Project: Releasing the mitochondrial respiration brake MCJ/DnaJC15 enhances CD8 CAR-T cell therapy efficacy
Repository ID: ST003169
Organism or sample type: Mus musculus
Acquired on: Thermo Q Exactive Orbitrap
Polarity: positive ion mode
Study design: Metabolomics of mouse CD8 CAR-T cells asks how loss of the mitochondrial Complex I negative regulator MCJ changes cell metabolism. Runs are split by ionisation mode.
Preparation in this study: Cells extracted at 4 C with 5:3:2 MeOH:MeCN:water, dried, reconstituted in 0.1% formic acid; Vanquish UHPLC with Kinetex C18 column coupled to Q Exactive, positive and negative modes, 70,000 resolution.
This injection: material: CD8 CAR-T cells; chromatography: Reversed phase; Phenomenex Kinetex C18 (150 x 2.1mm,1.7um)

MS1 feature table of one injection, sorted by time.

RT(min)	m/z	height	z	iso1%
3.77	744.591	1.6e5	-	-
3.77	120.102	1.5e5	-	-
3.77	87.176	1.5e5	-	-
3.77	89.843	1.4e5	-	-
3.77	84.286	1.3e5	-	-
3.77	136.062	1.2e5	-	-
3.77	764.557	1.1e5	2	106
3.77	774.567	1.1e5	-	-
3.77	783.526	1.1e5	-	-
3.77	816.574	1.1e5	-	-
3.77	814.560	1.0e5	1	45
3.77	904.478	9.4e4	1	70
3.77	770.607	8.8e4	1	60
3.77	846.548	8.3e4	1	51
3.77	798.565	8.2e4	-	-
3.77	850.555	8.2e4	1	82
3.77	420.885	7.9e4	-	-
3.77	813.545	7.9e4	-	-
3.77	462.852	7.9e4	-	-
3.77	352.898	7.8e4	-	-
3.77	218.920	7.8e4	-	-
3.77	78.175	7.7e4	-	-
3.77	838.560	7.7e4	-	-
3.77	298.882	7.1e4	-	-
3.77	195.644	7.0e4	-	-
3.77	781.053	6.7e4	-	-
3.77	834.602	6.5e4	-	-
3.77	836.544	6.5e4	-	-
3.77	794.605	6.0e4	-	-
3.77	688.455	6.0e4	-	-
3.77	876.571	5.9e4	1	41
3.77	89.955	5.9e4	-	-
3.77	116.082	4.5e4	-	-
3.77	164.143	3.9e4	-	-
3.78	130.159	1.1e6	1	7
3.78	734.570	4.7e5	1	44
3.78	820.526	3.3e5	1	58
3.78	790.558	3.3e5	-	-
3.78	194.118	2.3e5	-	-
3.78	121.966	2.1e5	-	-
3.78	150.128	2.0e5	-	-
3.78	123.964	1.4e5	-	-
3.78	768.590	1.4e5	-	-
3.78	213.142	1.4e5	-	-
3.78	796.548	1.0e5	1	45
3.78	766.539	1.0e5	-	-
3.78	496.340	9.9e4	-	-
3.78	282.279	9.7e4	-	-
3.78	222.954	9.5e4	-	-
3.78	650.440	9.5e4	-	-
3.78	122.097	9.4e4	-	-
3.78	813.685	9.3e4	1	59
3.78	580.361	9.0e4	-	-
3.78	772.549	8.9e4	-	-
3.78	783.535	6.7e4	-	-
3.78	746.570	6.3e4	-	-
3.78	119.086	6.2e4	-	-
3.78	620.393	5.1e4	-	-
3.78	608.393	4.3e4	-	-
3.78	100.112	4.9e5	-	-
3.78	173.201	4.2e5	-	-
3.78	200.972	3.7e5	-	-
3.78	171.186	3.3e5	-	-
3.79	117.139	7.5e5	-	-
3.79	810.530	6.1e5	2	68
3.79	224.989	3.6e5	-	-
3.79	300.278	3.2e5	-	-
3.79	93.503	2.9e5	-	-
3.79	354.932	2.3e5	-	-
3.79	315.929	2.2e5	-	-
3.79	100.014	1.2e6	-	-
3.79	332.917	1.2e6	-	-
3.79	69.994	1.1e6	-	-
3.79	68.993	1.0e6	-	-
3.79	291.890	9.8e5	-	-
3.79	334.912	9.6e5	-	-
3.79	493.713	8.2e5	2	56
3.79	494.711	7.4e5	2	49
3.79	94.547	7.2e5	-	-
3.79	92.006	7.0e5	-	-
3.79	293.885	7.0e5	-	-
3.79	190.978	5.9e5	-	-
3.79	291.885	5.5e5	-	-
3.79	120.526	5.0e5	-	-
3.79	420.745	4.8e5	2	51
3.79	98.961	4.4e5	-	-
3.79	133.032	3.9e5	-	-
3.79	514.227	3.7e5	2	60
3.79	361.167	3.6e5	-	-
3.79	114.518	3.6e5	-	-
3.79	416.743	3.5e5	2	63
3.79	134.530	3.4e5	-	-
3.79	169.046	3.2e5	-	-
3.79	82.021	3.1e5	-	-
3.79	884.497	2.8e5	-	-
3.79	336.908	2.7e5	-	-
3.79	423.286	2.5e5	-	-
3.79	134.032	2.2e5	-	-
3.79	147.952	2.1e5	-	-
3.79	230.005	2.1e5	-	-
3.79	505.722	2.0e5	-	-
3.79	210.013	2.0e5	-	-
3.79	133.030	2.0e5	-	-
3.79	128.019	1.7e5	-	-
3.79	476.738	1.4e5	-	-
3.79	181.014	1.2e6	-	-
3.79	101.509	1.1e6	-	-
3.79	492.713	1.1e6	2	46
3.79	478.330	1.0e6	1	25
3.79	140.962	1.0e6	-	-
3.79	153.993	9.0e5	-	-
3.79	100.011	8.9e5	-	-
3.79	161.970	8.1e5	-	-
3.79	123.040	7.9e5	-	-
3.79	132.032	6.5e5	-	-
3.79	332.911	6.3e5	-	-
3.79	248.165	5.8e5	-	-
3.79	211.011	5.7e5	-	-
3.79	131.035	5.4e5	-	-
3.79	185.997	5.3e5	-	-
3.79	78.999	5.2e5	-	-
3.79	208.015	4.6e5	-	-
3.79	273.917	4.2e5	-	-
3.79	145.981	4.2e5	-	-
3.79	157.989	4.2e5	-	-
3.79	142.984	4.1e5	-	-
3.79	174.999	3.9e5	-	-
3.79	108.518	3.8e5	-	-
3.79	182.022	3.5e5	-	-
3.79	70.991	3.5e5	-	-
3.79	160.984	3.4e5	-	-
3.79	286.892	3.3e5	-	-
3.79	169.984	3.1e5	-	-
3.79	92.005	3.0e5	-	-
3.79	305.900	2.8e5	-	-
3.79	412.741	2.6e5	-	-
3.79	307.900	2.5e5	-	-
3.79	423.252	2.5e5	-	-
3.79	116.962	2.4e5	-	-
3.79	130.035	2.3e5	-	-
3.79	331.914	2.0e5	-	-
3.79	133.975	2.0e5	-	-
3.79	314.944	1.7e5	-	-
3.79	370.355	1.6e5	-	-
3.79	79.997	1.6e5	-	-
3.79	475.739	1.6e5	-	-
3.79	454.293	1.5e5	-	-
3.79	823.539	1.4e5	-	-
3.79	568.675	1.3e5	-	-
3.80	159.969	1.2e6	-	-
3.80	418.250	1.2e6	-	-
3.80	423.770	9.9e5	2	42
3.80	112.967	8.5e5	-	-
3.80	138.995	8.5e5	-	-
3.80	104.031	7.6e5	-	-
3.80	114.558	7.0e5	-	-
3.80	183.986	6.7e5	2	38
3.80	312.943	6.7e5	-	-
3.80	154.486	6.0e5	-	-
3.80	102.533	5.9e5	-	-
3.80	224.012	5.7e5	-	-
3.80	139.018	5.6e5	-	-
3.80	398.761	5.4e5	2	78
3.80	401.762	5.0e5	2	70
3.80	810.031	4.7e5	-	-
3.80	484.728	4.4e5	-	-
3.80	74.531	4.4e5	-	-
3.80	421.265	4.3e5	-	-
3.80	91.028	4.1e5	-	-
3.80	74.032	4.0e5	-	-
3.80	152.047	3.7e5	-	-
3.80	137.988	3.5e5	-	-
3.80	121.069	3.4e5	-	-
3.80	79.018	3.3e5	-	-
3.80	200.996	3.2e5	-	-
3.80	83.038	3.2e5	-	-
3.80	131.055	3.1e5	-	-
3.80	391.778	3.1e5	-	-
3.80	142.959	3.0e5	-	-
3.80	171.006	2.8e5	-	-
3.80	594.377	2.7e5	-	-
3.80	423.788	2.5e5	-	-
3.80	129.536	2.5e5	-	-
3.80	882.495	2.4e5	1	80
3.80	113.515	2.3e5	-	-
3.80	208.039	2.2e5	-	-
3.80	124.544	2.1e5	-	-
3.80	221.994	2.1e5	-	-
3.80	801.544	1.9e5	-	-
3.80	423.743	1.8e5	-	-
3.80	94.544	1.8e5	-	-
3.80	101.010	1.8e5	-	-
3.80	480.309	1.7e5	-	-
3.80	788.544	1.6e5	-	-
3.80	117.530	1.6e5	-	-
3.80	416.282	1.4e5	-	-
3.80	131.033	1.4e5	-	-
3.80	383.789	1.4e5	-	-
3.80	406.748	1.3e6	2	40
3.80	110.519	1.2e6	-	-
